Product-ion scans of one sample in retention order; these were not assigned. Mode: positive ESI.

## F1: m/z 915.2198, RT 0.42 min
    287.057|483
    293.099|846
    315.086|778
    331.048|6143
    332.054|1107
    333.051|209
    337.060|987
    623.070|496
    623.135|10000
    624.144|2307
    625.135|487
    629.159|359
    661.082|269

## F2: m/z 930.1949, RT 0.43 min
    160.061|1886
    293.101|10000
    294.107|825
    295.085|341
    314.962|436
    315.083|948
    349.013|408
    353.025|388
    638.096|1621
    639.115|408
    645.127|483
    651.158|379
    661.094|332
    668.119|360

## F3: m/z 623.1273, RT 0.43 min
    269.048|767
    287.059|1995
    305.069|1482
    331.048|10000
    332.044|834
    349.055|2198
    413.976|893
    415.971|655
    455.995|775
    477.991|1050
    540.011|3656
    541.004|1080
    558.016|1080
    623.135|6225

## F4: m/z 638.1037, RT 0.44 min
    132.063|638
    160.060|3464
    161.063|971
    171.062|261
    293.100|10000
    294.106|1362
    315.053|493
    337.013|377
    348.955|507
    349.018|681
    351.015|304

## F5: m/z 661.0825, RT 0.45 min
    283.028|688
    315.020|482
    315.080|10000
    315.689|379
    316.087|2788
    317.063|482
    368.996|499
    489.161|361
    500.919|379
    528.041|430
    546.082|671
    622.028|361
    622.201|533
    661.087|3613

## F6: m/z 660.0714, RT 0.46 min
    88.970|745
    281.002|569
    301.006|412
    315.082|10000
    316.088|3823
    368.998|490
    369.023|765
    379.027|510
    470.044|471
    474.034|471
    501.040|588
    528.043|432
    571.081|490
    601.073|451

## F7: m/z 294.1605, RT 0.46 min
    114.055|274
    132.067|3347
    160.062|10000
    161.066|654
    247.094|385

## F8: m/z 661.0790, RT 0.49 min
    160.056|307
    182.044|442
    314.943|331
    315.082|10000
    315.719|577
    316.084|2098
    317.089|319
    349.959|307
    368.991|294
    396.058|429
    486.091|393
    502.074|429
    550.051|613
    622.022|319

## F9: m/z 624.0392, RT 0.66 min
    540.006|1017
    558.015|294
    622.029|10000

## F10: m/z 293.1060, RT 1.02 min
    90.980|701
    98.985|411
    132.064|2174
    133.066|701
    160.005|797
    160.063|10000
    161.061|966
    162.066|773

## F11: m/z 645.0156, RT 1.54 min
    399.831|3001
    476.870|3715
    489.798|4288
    511.929|6858
    540.859|2287
    545.901|2858
    554.786|3001
    602.756|3001
    645.009|10000

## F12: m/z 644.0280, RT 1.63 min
    90.979|5368
    200.947|3702
    226.955|4814
    288.942|5554
    296.912|5927
    366.790|5741
    383.012|8518
    410.960|3518
    472.903|4814
    503.441|7223
    521.794|5000
    585.697|10000
    590.736|4443
    601.896|3889

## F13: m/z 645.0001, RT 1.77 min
    296.874|4580
    302.889|5423
    447.977|2773
    456.969|2651
    474.911|3977
    478.759|2049
    500.850|3254
    565.029|2290
    576.982|4339
    580.739|2893
    604.836|2049
    645.009|10000

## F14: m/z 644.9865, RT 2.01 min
    171.078|7001
    215.141|3998
    319.064|5798
    379.203|5601
    410.832|5999
    461.185|4799
    464.861|3998
    468.967|3598
    507.982|3998
    512.890|5601
    528.814|6598
    542.669|4799
    591.694|10000
    644.991|8998

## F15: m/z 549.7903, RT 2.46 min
    110.079|1309
    111.075|1003
    147.113|1449
    175.122|891
    244.210|1142
    253.167|891
    262.918|1003
    296.152|1337
    306.117|919
    316.994|947
    404.963|975
    462.258|1086
    464.247|975
    549.791|10000

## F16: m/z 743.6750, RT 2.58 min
    240.128|600
    337.149|906
    354.178|1040
    382.173|707
    383.168|653
    445.231|600
    461.260|640
    577.941|653
    643.996|640
    654.934|653
    680.354|814
    680.841|1573
    737.994|1027
    743.674|10000

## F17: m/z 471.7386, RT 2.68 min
    86.097|10000
    132.103|3555
    209.104|1174
    230.164|1238
    245.186|1111
    288.147|1523
    294.169|1238
    332.136|1555
    332.225|1238
    332.881|1238
    383.180|1650
    394.958|1460
    397.187|2952
    467.201|1174

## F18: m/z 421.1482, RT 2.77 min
    118.995|934
    171.047|517
    245.117|676
    256.063|656
    288.926|477
    304.186|775
    334.993|676
    342.139|517
    358.950|775
    376.197|596
    403.141|557
    404.130|974
    409.106|795
    421.152|10000

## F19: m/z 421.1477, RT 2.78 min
    137.910|921
    146.079|685
    191.027|921
    245.116|3726
    246.123|1649
    301.039|664
    313.971|664
    342.149|750
    345.065|835
    352.855|771
    367.897|600
    397.185|685
    403.129|1071
    421.147|10000

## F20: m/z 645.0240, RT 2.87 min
    217.108|5384
    342.187|10000
    418.823|4616
    427.141|4768
    495.038|3690
    496.798|3690
    517.896|4307
    526.836|3539
    561.024|3539
    564.757|3539
    590.315|4616
    610.183|3845
    635.685|4152
    645.024|5077

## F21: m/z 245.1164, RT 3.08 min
    159.114|648
    162.955|591
    168.987|571
    193.016|571
    205.123|724
    208.994|609
    228.045|1086
    245.119|10000

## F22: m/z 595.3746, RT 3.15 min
    117.052|6667
    239.093|8331
    251.037|5713
    361.004|6905
    431.208|5951
    432.967|7144
    438.031|6667
    450.768|7621
    506.917|6190
    542.521|10000
    569.221|5951
    581.649|7859
    593.296|7621
    593.350|6190

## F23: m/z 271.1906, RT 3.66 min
    101.019|342
    106.088|490
    149.097|565
    174.139|446
    175.145|550
    195.137|728
    209.873|505
    212.238|446
    217.062|297
    234.882|327
    256.267|2229
    271.188|10000

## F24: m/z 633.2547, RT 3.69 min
    103.075|1064
    225.106|1064
    263.107|1355
    271.141|1032
    283.109|1097
    288.256|1484
    299.136|2097
    327.148|1194
    399.146|1161
    425.913|1451
    429.167|1161
    507.329|1129
    631.230|1226
    633.247|10000

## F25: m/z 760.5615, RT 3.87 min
    169.136|669
    184.073|10000
    185.077|1759
    248.135|746
    257.209|841
    403.161|669
    495.733|593
    514.259|803
    592.039|612
    640.888|707
    662.909|650
    710.913|784
    753.626|1357
    758.381|669

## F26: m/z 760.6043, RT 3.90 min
    120.924|668
    184.075|10000
    185.079|814
    225.167|521
    245.078|570
    299.146|537
    370.006|586
    379.783|635
    590.874|537
    605.529|521
    624.865|521
    657.140|619
    686.940|635
    725.879|619

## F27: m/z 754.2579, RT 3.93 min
    80.947|1494
    158.966|1097
    286.128|3689
    299.141|10000
    300.143|3201
    450.117|3171
    468.129|1860
    584.265|3721
    617.801|1097
    628.586|1036
    641.656|1067
    669.704|1067
    700.356|1189
    719.070|1036

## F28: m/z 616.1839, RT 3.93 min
    103.074|869
    172.114|921
    335.224|1053
    397.877|1158
    406.734|1000
    410.136|869
    435.274|1815
    442.886|1000
    519.195|842
    555.173|947
    557.161|3606
    570.422|1263
    599.274|869
    616.177|10000

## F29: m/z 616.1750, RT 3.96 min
    89.061|992
    180.106|1047
    223.141|1074
    225.936|1102
    268.924|964
    308.994|1185
    331.961|1157
    459.543|992
    498.154|2424
    540.012|1377
    541.256|1130
    557.165|1405
    558.163|2534
    616.179|10000

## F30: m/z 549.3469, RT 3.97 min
    101.061|1006
    103.077|1219
    211.166|1006
    229.126|1067
    337.222|1006
    338.313|975
    360.701|1311
    432.173|1311
    444.155|1097
    461.493|1006
    531.199|1616
    535.376|1342
    547.220|1920
    549.341|10000

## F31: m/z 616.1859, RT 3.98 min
    133.088|933
    311.194|837
    335.039|885
    344.189|1220
    417.110|1196
    419.173|981
    465.561|885
    480.225|933
    535.842|861
    557.166|2583
    558.178|1459
    570.799|1220
    614.361|1339
    616.180|10000

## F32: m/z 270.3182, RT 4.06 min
    151.067|568
    173.904|482
    176.981|533
    185.931|654
    186.223|1481
    189.915|465
    209.122|361
    222.910|671
    224.897|516
    232.937|568
    267.911|499
    270.320|10000

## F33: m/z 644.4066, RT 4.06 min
    83.085|1805
    160.111|1459
    162.911|1493
    220.151|1284
    239.166|1111
    284.125|1215
    303.164|1111
    406.267|1111
    419.182|1493
    421.048|1597
    456.827|1320
    493.999|1215
    642.430|1215
    644.406|10000

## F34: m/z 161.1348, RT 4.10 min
    105.067|1349
    115.960|535
    161.133|10000

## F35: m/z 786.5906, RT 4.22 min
    184.075|10000
    185.081|670
    190.909|726
    406.376|689
    578.547|633
    582.443|633
    599.249|1006
    652.241|819
    751.049|912
    760.562|670
    782.570|1006
    783.562|875
    784.577|782
    786.599|5420

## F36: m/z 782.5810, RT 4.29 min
    184.025|752
    184.075|10000
    185.077|729
    287.150|752
    297.181|752
    437.878|889
    554.391|752
    599.491|1071
    609.533|1116
    723.481|2346
    726.518|865
    736.037|820
    758.697|752
    782.576|4031

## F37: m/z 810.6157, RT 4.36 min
    117.961|353
    119.955|424
    125.001|327
    140.069|353
    163.013|353
    184.030|344
    184.076|10000
    185.080|309
    381.172|486
    508.948|635
    759.569|318
    787.718|327
    808.579|521
    810.604|2515

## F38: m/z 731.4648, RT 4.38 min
    101.054|796
    142.937|732
    184.075|10000
    185.072|1083
    201.102|955
    270.962|892
    446.803|1338
    584.337|1083
    623.732|955
    644.899|1083
    687.201|1115
    693.602|1497
    712.310|1115
    713.610|1051

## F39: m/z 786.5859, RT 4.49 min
    146.982|705
    184.075|10000
    185.078|1388
    596.645|383
    599.494|615
    669.067|330
    723.487|405
    782.524|848
    782.583|1283
    782.995|458
    783.560|765
    783.620|315
    784.581|1065
    784.650|420

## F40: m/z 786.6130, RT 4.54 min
    126.012|342
    146.983|526
    184.074|10000
    185.078|1317
    438.695|247
    522.354|342
    565.644|253
    577.506|696
    601.514|247
    607.721|304
    676.582|329
    724.498|431
    782.554|532
    783.576|696

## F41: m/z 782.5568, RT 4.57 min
    86.097|654
    124.998|545
    146.982|859
    184.076|10000
    185.077|593
    230.073|412
    557.999|448
    599.507|1647
    600.508|557
    601.500|751
    625.530|545
    723.471|508
    780.533|617
    780.996|399

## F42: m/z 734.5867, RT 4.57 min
    184.075|10000
    205.139|603
    405.209|603
    414.166|745
    432.124|497
    461.268|567
    612.673|727
    709.435|567
    717.928|692
    731.459|2181
    731.603|1205
    731.958|567
    732.466|851
    732.613|709

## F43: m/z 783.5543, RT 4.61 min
    146.981|322
    184.075|10000
    185.075|387
    504.337|273
    577.507|273
    599.498|585
    600.504|223
    723.495|560
    724.511|223
    726.500|248
    754.968|213
    779.535|243

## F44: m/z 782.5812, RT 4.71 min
    146.983|637
    184.076|10000
    185.081|507
    577.526|352
    599.511|478
    723.489|1153
    724.499|651
    779.567|260
    780.556|231

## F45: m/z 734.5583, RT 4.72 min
    120.081|311
    124.977|374
    138.995|342
    184.074|10000
    185.069|358
    330.066|257
    635.598|265
    640.940|280
    661.333|265
    674.437|303
    712.910|249
    731.611|662
    732.604|381
    734.566|3137

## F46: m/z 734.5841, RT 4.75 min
    143.102|251
    184.075|10000
    185.081|1573
    186.080|266
    336.103|318
    405.192|258
    462.997|288
    479.358|258
    596.808|251
    615.466|244
    624.557|303
    727.025|251
    731.625|547
    732.595|605

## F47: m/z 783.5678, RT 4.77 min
    125.001|274
    146.986|959
    184.074|10000
    185.079|712
    577.517|495
    599.506|594
    601.489|224
    723.496|1245
    724.496|354
    780.566|213
    783.565|1420

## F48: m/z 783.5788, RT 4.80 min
    143.111|250
    146.984|450
    184.074|10000
    185.079|743
    467.251|323
    577.516|574
    578.525|200
    599.515|662
    600.501|231
    723.490|605
    724.502|204
    780.546|420
    783.570|1240

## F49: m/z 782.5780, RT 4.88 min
    146.982|299
    184.075|10000
    185.080|461
    599.499|645
    723.490|860
    724.484|210
    782.568|2426

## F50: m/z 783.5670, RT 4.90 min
    125.001|224
    146.982|529
    184.074|10000
    185.077|328
    577.513|401
    578.528|229
    599.501|833
    600.504|304
    723.496|1019
    724.485|335
    783.577|797

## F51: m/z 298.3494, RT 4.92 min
    111.119|1111
    149.123|406
    203.184|983
    213.892|940
    233.903|1068
    252.913|470
    258.258|812
    277.891|534
    281.250|748
    298.347|10000

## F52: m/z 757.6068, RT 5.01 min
    184.075|10000
    185.077|344

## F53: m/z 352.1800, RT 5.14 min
    185.009|4778
    187.006|1068
    189.002|1068
    195.066|1661
    213.028|1810
    238.202|1306
    241.076|1395
    254.146|1335
    309.132|1543
    311.156|3650
    313.147|1514
    329.119|1127
    329.163|10000
    331.306|5225

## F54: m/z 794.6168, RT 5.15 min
    125.000|777
    184.075|10000
    185.081|531
    186.077|547
    211.012|333
    235.115|420
    503.019|309
    508.267|341
    709.995|396
    726.375|293
    773.132|381
    790.576|301
    790.605|325
    792.605|880

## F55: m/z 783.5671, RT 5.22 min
    146.983|275
    184.074|10000
    185.077|334
    599.500|218
    723.490|332
    783.570|651

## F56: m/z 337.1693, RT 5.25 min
    170.996|1348
    184.984|875
    185.011|1160
    189.004|1317
    191.005|856
    194.050|836
    199.001|1337
    199.029|993
    203.027|816
    211.027|993
    225.043|1357
    227.038|1062
    241.060|875
    337.169|10000

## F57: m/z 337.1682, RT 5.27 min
    151.006|1083
    170.998|2715
    181.055|1251
    185.009|2307
    189.008|2208
    191.003|1238
    199.007|1154
    203.021|1111
    225.041|2954
    227.041|1196
    239.060|1941
    255.070|1111
    335.152|1575
    337.173|10000

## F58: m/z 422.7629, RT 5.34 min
    87.100|4404
    183.120|5596
    184.078|4880
    213.050|4880
    256.025|4404
    276.142|4404
    337.164|5117
    337.185|10000
    338.175|9883
    339.176|7739
    340.179|4761
    341.200|4404
    365.197|5952
    420.164|5117

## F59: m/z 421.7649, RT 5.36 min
    184.077|10000
    203.024|4084
    207.064|2817
    233.024|2957
    239.026|2605
    239.059|3450
    253.079|2676
    267.074|2605
    276.252|3027
    283.101|2888
    337.172|3943
    363.208|3240
    405.336|2957
    421.759|3098

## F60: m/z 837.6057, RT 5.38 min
    184.075|10000
    185.074|222
    577.515|247
    834.599|793
    835.613|302
    837.615|1309

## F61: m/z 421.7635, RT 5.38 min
    108.047|1802
    140.987|1757
    178.010|1577
    189.008|2072
    193.028|1532
    203.026|2388
    237.079|1711
    289.148|1982
    335.156|3469
    336.157|1577
    337.169|10000
    343.771|1666
    354.191|1577
    419.366|1982

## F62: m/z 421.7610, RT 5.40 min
    163.018|4912
    171.004|4036
    181.027|4736
    184.071|5703
    189.004|5527
    193.051|4211
    211.026|6230
    221.086|5264
    225.042|8857
    227.034|5703
    334.175|4473
    337.166|10000
    339.161|6753
    419.310|4561

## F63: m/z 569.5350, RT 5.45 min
    133.086|919
    175.112|942
    191.122|852
    325.199|829
    478.334|897
    526.310|942
    535.328|1211
    551.525|1458
    566.568|986
    566.617|852
    567.400|1076
    567.576|1076
    567.882|897
    569.533|10000

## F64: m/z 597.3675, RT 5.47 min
    201.024|1045
    267.835|1403
    326.188|1134
    371.186|1553
    373.189|1105
    375.193|1134
    391.199|5820
    392.201|1164
    393.190|1284
    430.340|1075
    482.837|1134
    594.404|1462
    595.370|1821
    595.547|10000

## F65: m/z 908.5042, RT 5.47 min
    257.231|739
    303.989|1197
    305.980|4067
    306.982|986
    325.194|669
    427.160|739
    492.364|775
    502.324|792
    626.231|651
    815.427|722
    836.599|757
    868.544|880
    906.504|722
    908.504|10000

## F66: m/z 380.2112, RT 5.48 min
    170.999|3257
    174.990|3281
    191.003|2915
    199.028|1823
    201.001|1709
    203.026|2529
    205.017|2141
    217.036|2415
    227.055|2233
    283.122|1891
    337.170|3894
    339.189|7632
    341.183|5146
    357.194|10000

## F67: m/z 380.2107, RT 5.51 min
    131.003|2039
    185.012|4629
    187.007|2111
    189.006|2710
    195.068|2422
    199.000|2255
    199.027|2446
    203.026|3093
    241.073|3333
    337.165|3069
    339.185|10000
    340.187|2710
    341.178|3430
    357.196|9282

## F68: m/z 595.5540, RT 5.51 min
    151.151|866
    295.150|784
    314.307|866
    315.196|742
    325.242|763
    373.194|804
    391.205|763
    393.193|763
    478.333|1526
    552.938|721
    577.535|1443
    578.549|845
    593.467|990
    595.550|10000

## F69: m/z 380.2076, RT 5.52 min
    153.022|1287
    171.000|2319
    172.995|1111
    185.013|3469
    189.007|2925
    199.028|2358
    201.026|1287
    203.021|2241
    255.086|1130
    337.162|1384
    339.187|8442
    341.179|2261
    357.193|10000
    359.190|2241

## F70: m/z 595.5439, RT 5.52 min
    171.109|1250
    199.023|1666
    296.278|1215
    335.779|1146
    373.176|1562
    391.192|2257
    392.202|3855
    403.320|1320
    430.339|1180
    444.271|1180
    577.542|1562
    592.448|1979
    592.735|1562
    595.552|10000

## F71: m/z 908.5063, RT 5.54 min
    133.152|877
    185.078|927
    303.989|1153
    305.982|7720
    306.978|1578
    307.981|1278
    338.247|1003
    503.328|1304
    505.349|927
    563.412|1128
    743.524|927
    905.091|1428
    906.509|1454
    908.509|10000

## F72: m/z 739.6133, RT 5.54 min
    184.074|4861
    185.070|594
    186.086|515
    360.144|505
    381.297|10000
    382.302|2396
    449.033|416
    478.329|643
    697.492|475
    731.005|574
    735.579|1248
    736.571|1020
    737.455|485
    737.577|436

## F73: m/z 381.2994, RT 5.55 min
    116.069|870
    167.020|1053
    170.994|1073
    193.058|1235
    195.000|769
    255.044|769
    337.179|931
    339.185|2207
    341.183|1053
    357.195|1113
    358.194|1012
    359.199|1255
    379.266|1984
    381.297|10000

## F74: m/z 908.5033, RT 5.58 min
    305.980|8984
    306.973|1108
    307.991|947
    354.175|878
    370.366|901
    449.307|1224
    506.356|1016
    521.126|808
    579.264|924
    782.568|1271
    819.028|831
    904.601|1132
    906.504|1178
    908.506|10000

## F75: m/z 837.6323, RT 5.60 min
    125.003|241
    184.074|10000
    185.080|324
    651.534|235
    775.518|368
    782.565|248
    833.580|203
    834.593|801
    835.598|696

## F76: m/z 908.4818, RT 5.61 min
    206.056|714
    222.936|714
    303.998|781
    305.948|804
    305.981|10000
    306.987|1897
    557.423|714
    623.238|781
    656.543|826
    685.234|1049
    786.486|848
    894.013|804
    905.092|1049
    906.547|1295

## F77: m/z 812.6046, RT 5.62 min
    86.096|289
    146.984|573
    184.075|10000
    185.078|638
    603.536|327
    625.513|544
    626.521|399
    749.507|565
    750.512|403
    751.516|264
    808.585|2815
    809.584|2966
    810.596|5181
    812.614|1498

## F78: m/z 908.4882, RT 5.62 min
    184.048|998
    184.076|776
    218.201|887
    283.994|1241
    303.990|1530
    305.981|10000
    306.978|1330
    309.989|842
    433.010|820
    603.533|1241
    769.419|1153
    850.467|865
    904.571|1286
    905.091|909

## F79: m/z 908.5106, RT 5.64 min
    184.074|945
    305.982|6641
    306.928|535
    306.982|1116
    307.978|945
    420.168|490
    483.215|490
    782.583|501
    894.106|592
    904.595|854
    905.105|775
    905.600|923
    906.516|547
    908.509|10000

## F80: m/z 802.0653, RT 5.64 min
    184.075|10000
    185.081|983
    471.724|563
    478.322|578
    496.238|510
    503.328|495
    504.340|1388
    506.372|705
    603.538|773
    625.522|780
    749.510|518
    798.586|585
    798.630|660
    799.665|825

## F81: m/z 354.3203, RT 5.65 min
    99.064|1105
    111.112|1105
    113.080|850
    115.060|1360
    131.092|2209
    183.157|1077
    241.129|878
    295.290|2578
    308.903|878
    313.292|1870
    331.307|10000
    332.293|878
    333.300|1190
    354.324|1077

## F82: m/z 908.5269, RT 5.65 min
    184.076|1184
    303.982|707
    305.982|10000
    306.983|971
    414.074|658
    630.275|872
    782.567|954
    787.624|641
    851.812|641
    859.559|790
    905.095|905
    905.485|921
    906.519|1250
    906.659|641

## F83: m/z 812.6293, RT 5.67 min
    146.982|409
    184.075|10000
    185.077|421
    625.512|469
    626.517|325
    749.511|597
    750.511|573
    808.583|2457
    809.586|2285
    810.599|3159
    812.618|888

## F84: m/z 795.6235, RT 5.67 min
    146.983|324
    166.066|362
    184.075|10000
    185.077|1260
    782.582|230
    786.593|354
    792.532|207
    792.580|445
    793.586|339
    795.620|1161

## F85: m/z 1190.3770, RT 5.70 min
    184.075|6846
    604.533|1167
    724.491|1420
    782.560|7539
    786.605|2966
    787.598|3848
    790.576|1324
    808.476|1199
    808.581|10000
    809.581|7793
    810.583|1294
    818.620|1388
    820.042|1294
    859.598|1167

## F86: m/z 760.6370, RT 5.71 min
    184.075|10000
    185.078|650

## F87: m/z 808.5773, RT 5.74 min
    146.982|1071
    184.075|8496
    185.078|578
    502.330|182
    603.538|612
    604.538|485
    625.518|2295
    626.515|948
    627.534|234
    749.506|2620
    750.511|1075
    751.521|250
    808.583|10000

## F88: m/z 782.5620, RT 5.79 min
    184.074|10000
    185.077|424
    723.494|281
    782.568|734

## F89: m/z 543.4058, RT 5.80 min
    75.023|1121
    139.007|1350
    187.006|862
    217.178|977
    245.163|977
    261.143|1581
    311.299|920
    503.278|948
    523.462|891
    525.398|1063
    540.536|6694
    541.378|1207
    541.558|1149
    543.402|10000

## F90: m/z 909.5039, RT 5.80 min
    183.101|430
    247.169|1445
    289.990|669
    305.984|10000
    306.985|825
    307.994|418
    437.214|490
    472.262|394
    603.536|538
    712.599|394
    868.523|430
    906.503|1099
    907.590|573
    909.510|5698

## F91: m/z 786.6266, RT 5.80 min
    184.074|10000
    185.079|584

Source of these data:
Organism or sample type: Homo sapiens
Acquired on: maXis
Preparation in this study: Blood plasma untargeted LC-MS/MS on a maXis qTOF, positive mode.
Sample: treatment: probe drugs (omeprazole, dextromethorphan, caffeine, midazolam); method: LC-MS/MS positive mode maXis; clinical group: before antibiotics; time: 000 min after dosing; material: blood plasma
Study: INN - Drug Metabolism Blood
MassIVE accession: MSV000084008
